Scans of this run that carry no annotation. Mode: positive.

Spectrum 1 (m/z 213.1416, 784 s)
213.1417  100
197.1104  9
195.1311  20
186.0086  1
179.0999  7
162.9928  31
148.9771  7
148.9438  2
147.0220  3
145.0428  32
131.0271  5
130.9333  1
129.0478  19
95.0157  1

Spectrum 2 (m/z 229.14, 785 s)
229.1365  20
211.1262  100
206.0178  4
179.0067  97
164.9910  56
164.9661  4
163.9652  4
160.9684  8
158.9640  5
153.1385  4
150.9752  12
92.9809  57
90.9767  100
80.9480  5

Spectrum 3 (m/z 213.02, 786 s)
213.0200  19
197.1104  18
195.1313  43
166.9543  17
162.9929  33
148.9684  55
148.9436  100
145.0429  73
130.9582  19
130.9329  39
129.0479  43
121.9575  20
89.9064  24
84.9599  16

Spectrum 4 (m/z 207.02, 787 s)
184.0016  13
165.9912  9
165.1138  2
160.9898  1
156.9907  7
155.9745  1
142.9761  1
138.9800  2
133.9746  42
116.9718  7
115.9641  100
113.9637  1
102.9562  1

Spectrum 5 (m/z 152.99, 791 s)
140.9753  5
135.9700  7
129.9789  50
117.9595  13
113.9637  5
112.0179  8
111.9684  100
106.9630  5
101.0111  5
100.0143  8
98.0073  27
89.0020  43
88.9524  23
88.0044  6

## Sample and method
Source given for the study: environmental samples
MS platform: Q Exactive
Method: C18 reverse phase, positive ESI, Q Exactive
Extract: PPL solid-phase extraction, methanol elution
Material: seawater dissolved organic matter
Project: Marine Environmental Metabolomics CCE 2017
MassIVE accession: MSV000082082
